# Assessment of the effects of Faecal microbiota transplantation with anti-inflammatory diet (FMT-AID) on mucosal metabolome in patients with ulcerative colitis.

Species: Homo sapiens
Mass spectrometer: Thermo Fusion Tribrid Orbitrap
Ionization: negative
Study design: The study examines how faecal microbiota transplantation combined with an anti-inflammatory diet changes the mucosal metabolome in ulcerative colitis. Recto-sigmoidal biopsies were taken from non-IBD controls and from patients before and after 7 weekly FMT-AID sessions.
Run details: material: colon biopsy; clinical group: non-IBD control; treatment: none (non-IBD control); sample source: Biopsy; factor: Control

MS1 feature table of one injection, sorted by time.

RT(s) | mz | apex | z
185 | 201.1133 | 5.7e3 | -
187 | 142.9961 | 3.1e4 | -
187 | 151.0226 | 2.0e4 | -
187 | 163.9413 | 1.4e4 | -
187 | 190.0721 | 1.2e4 | -
187 | 219.9313 | 1.1e4 | -
187 | 100.0038 | 9.2e3 | -
187 | 325.9012 | 8.9e3 | -
187 | 437.0094 | 8.0e3 | -
187 | 163.0611 | 7.4e3 | -
187 | 248.0777 | 5.3e3 | -
189 | 161.0454 | 6.0e4 | -
189 | 146.9232 | 2.8e4 | -
189 | 173.0067 | 2.1e4 | -
189 | 203.9364 | 1.2e4 | -
189 | 356.8307 | 1.1e4 | -
189 | 385.8678 | 8.7e3 | -
189 | 199.0724 | 6.7e3 | -
191 | 361.0908 | 2.0e4 | -
191 | 633.1272 | 2.0e4 | -
191 | 154.9749 | 1.7e4 | -
191 | 187.8888 | 9.5e3 | -
191 | 102.9486 | 8.2e3 | -
191 | 85.0293 | 6.9e3 | -
191 | 259.1302 | 6.5e3 | -
191 | 232.9319 | 5.1e3 | -
192 | 371.9012 | 2.9e4 | -
192 | 104.0207 | 1.5e4 | -
192 | 291.8838 | 1.4e4 | -
192 | 160.8926 | 1.4e4 | -
192 | 237.9078 | 9.7e3 | -
192 | 184.9930 | 8.2e3 | -
192 | 439.8886 | 7.6e3 | -
192 | 127.0035 | 7.2e3 | -
192 | 75.0159 | 6.4e3 | -
192 | 353.9957 | 5.5e3 | -
194 | 352.8538 | 2.1e4 | -
194 | 411.9827 | 1.2e4 | -
194 | 328.9039 | 1.1e4 | -
194 | 433.8717 | 8.4e3 | -
194 | 234.9774 | 8.0e3 | -
194 | 326.9036 | 7.4e3 | -
194 | 218.9635 | 6.8e3 | -
194 | 427.8587 | 6.0e3 | -
194 | 137.0355 | 6.0e3 | -
196 | 90.9937 | 3.9e4 | -
196 | 365.8839 | 2.7e4 | -
196 | 179.9362 | 2.3e4 | -
196 | 209.9269 | 1.7e4 | -
196 | 248.9189 | 1.0e4 | -
196 | 369.8610 | 1.0e4 | -
196 | 163.8973 | 9.9e3 | -
196 | 268.8685 | 8.7e3 | -
196 | 329.8386 | 8.2e3 | -
196 | 508.8765 | 8.2e3 | -
196 | 291.8746 | 6.8e3 | -
196 | 90.9082 | 6.5e3 | -
196 | 664.0566 | 5.8e3 | -
196 | 196.0616 | 5.5e3 | -
196 | 194.9898 | 5.5e3 | -
196 | 203.0866 | 4.6e3 | -
198 | 338.9889 | 9.8e4 | -
198 | 348.0433 | 4.2e4 | -
198 | 369.0219 | 3.2e4 | -
198 | 353.8961 | 3.1e4 | -
198 | 154.9748 | 1.6e4 | -
198 | 218.0671 | 1.5e4 | -
198 | 320.8865 | 8.2e3 | -
198 | 139.0399 | 7.9e3 | -
198 | 159.1026 | 7.8e3 | -
198 | 307.0339 | 7.0e3 | -
198 | 119.9074 | 6.6e3 | -
200 | 89.0149 | 1.3e4 | -
200 | 613.1404 | 9.7e3 | -
200 | 283.9135 | 8.5e3 | -
200 | 309.8797 | 8.1e3 | -
200 | 430.9924 | 8.0e3 | -
200 | 116.9143 | 7.8e3 | -
200 | 177.0208 | 7.8e3 | -
200 | 172.0614 | 7.7e3 | -
200 | 148.9389 | 7.1e3 | -
200 | 112.9721 | 6.8e3 | -
200 | 229.0121 | 6.6e3 | -
200 | 75.0013 | 6.5e3 | -
201 | 303.9137 | 4.7e4 | -
201 | 273.0019 | 1.9e4 | -
201 | 404.1789 | 1.7e4 | -
201 | 360.9708 | 1.0e4 | -
201 | 95.0249 | 1.0e4 | -
201 | 403.8787 | 8.3e3 | -
201 | 116.9314 | 7.8e3 | -
201 | 337.8886 | 7.5e3 | -
201 | 240.8709 | 7.0e3 | -
201 | 174.9604 | 7.0e3 | -
201 | 209.9354 | 6.7e3 | -
201 | 385.8738 | 6.5e3 | -
201 | 75.0097 | 6.4e3 | -
201 | 96.9613 | 5.9e3 | -
203 | 305.0182 | 2.1e4 | -
203 | 233.9470 | 1.3e4 | -
203 | 421.8837 | 1.1e4 | -
203 | 252.9164 | 7.4e3 | -
203 | 357.8731 | 6.7e3 | -
203 | 197.9402 | 6.3e3 | -
205 | 236.9296 | 2.5e4 | -
205 | 404.0149 | 1.1e4 | -
205 | 384.9356 | 1.1e4 | -
205 | 286.9085 | 9.8e3 | -
205 | 156.0301 | 8.2e3 | -
205 | 297.9009 | 7.0e3 | -
205 | 240.0515 | 6.7e3 | -
205 | 180.8996 | 6.1e3 | -
205 | 91.0990 | 5.9e3 | -
207 | 316.9481 | 2.8e4 | -
207 | 208.9345 | 1.2e4 | -
207 | 219.0776 | 1.2e4 | -
207 | 437.8486 | 1.0e4 | -
207 | 322.0668 | 8.0e3 | -
207 | 349.0446 | 6.4e3 | -
207 | 300.9024 | 6.1e3 | -
207 | 183.0662 | 6.0e3 | -
207 | 117.9189 | 5.2e3 | -
208 | 261.8511 | 2.0e4 | -
208 | 91.0012 | 2.0e4 | -
208 | 446.9061 | 1.4e4 | -
208 | 410.0320 | 1.2e4 | -
208 | 418.9795 | 9.7e3 | -
208 | 262.9119 | 9.5e3 | -
208 | 164.8954 | 8.8e3 | -
208 | 299.9192 | 8.1e3 | -
208 | 309.8566 | 8.1e3 | -
208 | 359.8526 | 8.1e3 | -
208 | 132.8677 | 8.0e3 | -
208 | 291.0836 | 8.0e3 | -
208 | 277.8769 | 7.3e3 | -
208 | 425.9970 | 7.1e3 | -
208 | 184.8897 | 6.7e3 | -
208 | 155.0097 | 6.5e3 | -
208 | 201.0881 | 6.3e3 | -
210 | 342.0445 | 6.2e4 | -
210 | 91.0136 | 3.4e4 | -
210 | 275.9188 | 2.0e4 | -
210 | 391.0163 | 1.7e4 | -
210 | 440.8891 | 1.4e4 | -
210 | 383.1145 | 1.2e4 | -
210 | 89.0336 | 1.1e4 | -
210 | 370.0089 | 8.9e3 | -
210 | 177.0210 | 7.5e3 | -
210 | 171.9469 | 6.2e3 | -
210 | 448.0769 | 5.3e3 | -
212 | 292.1404 | 1.8e4 | -
212 | 226.9661 | 8.7e3 | -
212 | 237.0882 | 8.4e3 | -
212 | 352.1141 | 7.5e3 | -
212 | 415.0274 | 6.5e3 | -
212 | 161.0262 | 5.6e3 | -
212 | 287.9056 | 5.5e3 | -
214 | 233.9309 | 4.0e4 | -
214 | 344.9987 | 3.0e4 | -
214 | 304.0342 | 1.4e4 | -
214 | 190.8884 | 1.2e4 | -
214 | 359.8712 | 1.0e4 | -
214 | 311.8336 | 9.4e3 | -
214 | 232.9351 | 8.6e3 | -
214 | 339.9924 | 8.2e3 | -
214 | 418.0300 | 7.9e3 | -
214 | 145.0141 | 7.0e3 | -
216 | 429.1266 | 6.2e4 | 1
216 | 321.0658 | 4.5e4 | -
216 | 241.8826 | 3.4e4 | -
216 | 257.9138 | 2.9e4 | -
216 | 146.9232 | 2.8e4 | -
216 | 324.0321 | 2.6e4 | -
216 | 154.9749 | 1.8e4 | -
216 | 273.0731 | 1.6e4 | -
216 | 291.8652 | 1.6e4 | -
216 | 101.9407 | 1.5e4 | -
216 | 237.9304 | 1.4e4 | -
216 | 309.8702 | 1.2e4 | -
216 | 221.0820 | 1.0e4 | -
216 | 322.8869 | 9.9e3 | -
216 | 143.9351 | 9.0e3 | -
216 | 443.8656 | 9.0e3 | -
216 | 227.0675 | 8.8e3 | -
216 | 343.0478 | 8.3e3 | -
216 | 187.1088 | 7.4e3 | -
216 | 314.8741 | 5.4e3 | -
217 | 123.0086 | 3.8e4 | -
217 | 378.9186 | 3.1e4 | -
217 | 162.9337 | 1.1e4 | -
217 | 201.1132 | 8.6e3 | -
217 | 336.8908 | 7.6e3 | -
217 | 291.8747 | 6.8e3 | -
217 | 357.8731 | 6.0e3 | -
217 | 132.0123 | 6.0e3 | -
217 | 118.0508 | 5.6e3 | -
219 | 127.0148 | 3.8e4 | -
219 | 379.0566 | 2.1e4 | -
219 | 126.0307 | 2.0e4 | -
219 | 114.0195 | 1.4e4 | -
219 | 377.0410 | 1.3e4 | -
219 | 316.8875 | 1.0e4 | -
219 | 112.9877 | 1.0e4 | -
219 | 174.9605 | 7.6e3 | -
221 | 246.8866 | 2.5e4 | -
221 | 91.0006 | 2.4e4 | -
221 | 124.0402 | 1.9e4 | -
221 | 88.0039 | 1.3e4 | -
221 | 376.0864 | 1.2e4 | -
221 | 424.8183 | 8.7e3 | -
221 | 166.0145 | 8.3e3 | -
221 | 161.8939 | 7.4e3 | -
221 | 475.1319 | 7.3e3 | -
221 | 215.8685 | 7.1e3 | -
221 | 160.0695 | 6.1e3 | -
221 | 127.0035 | 5.9e3 | -
223 | 191.0561 | 5.8e4 | -
223 | 307.8907 | 2.4e4 | -
223 | 375.8781 | 1.7e4 | -
223 | 259.0437 | 1.1e4 | -
223 | 172.9579 | 7.8e3 | -
223 | 441.1993 | 7.7e3 | -
223 | 286.9699 | 7.2e3 | -
223 | 246.9366 | 6.2e3 | -
224 | 91.0131 | 3.5e4 | -
224 | 154.9748 | 1.4e4 | -
224 | 397.1731 | 8.6e3 | -
224 | 121.9439 | 5.7e3 | -
224 | 178.0873 | 5.1e3 | -
226 | 160.0614 | 3.2e4 | -
226 | 363.0350 | 2.9e4 | -
226 | 260.0236 | 2.1e4 | -
226 | 237.0916 | 2.1e4 | -
226 | 341.9997 | 1.9e4 | -
228 | 302.0663 | 7.1e4 | -
228 | 329.0853 | 5.6e4 | -
228 | 304.0633 | 2.4e4 | -
228 | 266.0897 | 1.4e4 | -
228 | 187.9418 | 8.2e3 | -
228 | 172.0615 | 6.7e3 | -
228 | 212.0013 | 5.9e3 | -
230 | 90.9936 | 4.1e4 | -
230 | 411.1888 | 3.9e4 | 1
230 | 548.1039 | 3.7e4 | -
230 | 384.0329 | 2.3e4 | -
230 | 343.1625 | 9.7e3 | -
230 | 430.0383 | 8.4e3 | -
231 | 145.0505 | 5.9e4 | -
231 | 238.9969 | 1.1e4 | -
231 | 215.1402 | 7.9e3 | -
233 | 182.0458 | 3.4e4 | -
233 | 147.0662 | 2.0e4 | -
233 | 541.9539 | 9.6e3 | -
233 | 379.0874 | 8.3e3 | -
233 | 248.0777 | 5.4e3 | -
235 | 365.0410 | 9.9e4 | 1
235 | 557.1365 | 9.7e4 | 1
235 | 451.1208 | 8.4e4 | 1
235 | 326.0567 | 5.8e4 | -
235 | 365.0505 | 4.6e4 | -
235 | 385.0096 | 4.1e4 | -
235 | 325.0323 | 3.9e4 | -
235 | 387.0230 | 3.7e4 | -
235 | 461.9786 | 2.9e4 | -
235 | 366.9989 | 2.4e4 | -
235 | 357.1054 | 2.1e4 | -
235 | 441.0921 | 1.7e4 | -
235 | 468.1109 | 1.7e4 | -
235 | 66.7682 | 1.6e4 | -
235 | 619.1072 | 1.6e4 | -
235 | 380.0520 | 1.6e4 | -
235 | 533.0065 | 1.5e4 | -
235 | 501.9657 | 1.4e4 | -
235 | 91.0012 | 1.4e4 | -
235 | 327.0295 | 1.4e4 | -
235 | 630.1321 | 1.4e4 | -
235 | 343.0898 | 1.4e4 | -
235 | 387.0324 | 1.4e4 | -
235 | 336.0583 | 1.3e4 | -
235 | 615.1210 | 9.4e3 | -
235 | 405.1152 | 8.6e3 | -
235 | 66.7688 | 8.6e3 | -
235 | 96.9617 | 8.1e3 | -
235 | 177.0768 | 7.8e3 | -
235 | 393.0200 | 7.6e3 | -
235 | 412.2567 | 7.3e3 | -
237 | 328.0901 | 8.7e4 | 1
237 | 550.1655 | 7.9e4 | -
237 | 267.0822 | 5.7e4 | -
237 | 313.0395 | 4.9e4 | -
237 | 267.1217 | 4.5e4 | -
237 | 465.0190 | 3.9e4 | -
237 | 313.0792 | 3.9e4 | -
237 | 625.1243 | 3.0e4 | -
237 | 267.0236 | 2.8e4 | -
237 | 572.1474 | 2.8e4 | -
237 | 479.9836 | 2.6e4 | -
237 | 318.0612 | 2.4e4 | -
237 | 345.0803 | 2.2e4 | -
237 | 471.0360 | 2.1e4 | -
237 | 596.1713 | 2.1e4 | -
237 | 415.0044 | 1.9e4 | -
237 | 352.0513 | 1.7e4 | -
237 | 406.9914 | 1.7e4 | -
237 | 267.0843 | 1.6e4 | -
237 | 427.0070 | 1.5e4 | -
237 | 283.0819 | 1.5e4 | -
237 | 614.1370 | 1.4e4 | -
237 | 410.0010 | 1.1e4 | -
237 | 482.1297 | 9.8e3 | -
237 | 380.0603 | 9.5e3 | -
237 | 150.9805 | 8.5e3 | -
237 | 455.0106 | 7.2e3 | -
237 | 416.9998 | 6.4e3 | -
239 | 131.0348 | 8.3e4 | -
239 | 173.5393 | 3.6e4 | -
239 | 412.0426 | 2.0e4 | -
239 | 418.0595 | 1.4e4 | -
239 | 649.0681 | 1.0e4 | -
239 | 160.0073 | 9.3e3 | -
239 | 401.9672 | 8.1e3 | -
239 | 351.1312 | 7.8e3 | -
239 | 347.0529 | 6.4e3 | -
240 | 91.0131 | 4.0e4 | -
240 | 235.0824 | 3.0e4 | -
240 | 414.0435 | 2.9e4 | -
240 | 88.0120 | 9.9e3 | -
240 | 211.0015 | 7.3e3 | -
240 | 231.8714 | 6.7e3 | -
240 | 371.0026 | 6.7e3 | -
240 | 238.0005 | 6.5e3 | -
242 | 163.0611 | 1.8e4 | -
242 | 434.0720 | 1.7e4 | -
242 | 168.0302 | 8.0e3 | -
242 | 240.9029 | 7.1e3 | -
242 | 202.0721 | 6.1e3 | -
244 | 146.9232 | 2.5e4 | -
244 | 325.8623 | 1.3e4 | -
244 | 579.0274 | 1.2e4 | -
244 | 369.8611 | 9.4e3 | -
244 | 399.1999 | 8.6e3 | -
244 | 150.0262 | 8.0e3 | -
244 | 370.0092 | 7.6e3 | -
244 | 262.9119 | 7.0e3 | -
244 | 248.9189 | 6.4e3 | -
244 | 403.8786 | 6.1e3 | -
244 | 118.0508 | 5.8e3 | -
246 | 497.1140 | 3.3e4 | -
246 | 486.2209 | 2.4e4 | -
246 | 190.0509 | 2.0e4 | -
246 | 322.8869 | 1.0e4 | -
246 | 328.9040 | 1.0e4 | -
246 | 408.1526 | 7.8e3 | -
246 | 139.0399 | 7.4e3 | -
246 | 359.8527 | 7.3e3 | -
246 | 197.0585 | 6.4e3 | -
246 | 303.0554 | 6.4e3 | -
247 | 90.9941 | 3.9e4 | -
247 | 207.0776 | 3.5e4 | -
247 | 300.1203 | 2.9e4 | -
247 | 475.1322 | 2.6e4 | -
247 | 275.0652 | 2.4e4 | -
247 | 320.0475 | 1.6e4 | -
247 | 232.9446 | 1.1e4 | -
247 | 208.9329 | 1.0e4 | -
247 | 359.8713 | 9.8e3 | -
247 | 437.8486 | 8.0e3 | -
247 | 90.9081 | 6.9e3 | -
247 | 385.8735 | 6.8e3 | -
247 | 252.9164 | 6.4e3 | -
247 | 443.8657 | 6.3e3 | -
247 | 424.8182 | 5.9e3 | -
249 | 587.1261 | 8.9e4 | -
249 | 226.9181 | 4.1e4 | -
249 | 118.9267 | 3.8e4 | -
249 | 251.0788 | 2.1e4 | -
249 | 421.8837 | 8.1e3 | -
249 | 311.8336 | 6.1e3 | -
249 | 420.8413 | 5.5e3 | -
249 | 177.0212 | 5.4e3 | -
251 | 231.0446 | 6.0e4 | -
251 | 303.0835 | 2.5e4 | -
251 | 257.0780 | 1.6e4 | -
251 | 255.0447 | 1.5e4 | -
251 | 185.0568 | 1.3e4 | -
251 | 162.9332 | 1.2e4 | -
251 | 175.0612 | 1.1e4 | -
251 | 132.0123 | 8.2e3 | -
251 | 336.8909 | 7.6e3 | -
251 | 390.9877 | 7.1e3 | -
251 | 232.9319 | 6.9e3 | -
253 | 616.0914 | 1.4e4 | -
253 | 212.9975 | 1.3e4 | -
255 | 263.0093 | 5.3e4 | -
255 | 311.0986 | 2.6e4 | -
255 | 331.1625 | 1.5e4 | -
255 | 340.1516 | 8.9e3 | -
255 | 164.8954 | 6.9e3 | -
256 | 185.0431 | 1.8e4 | -
256 | 142.9248 | 1.4e4 | -
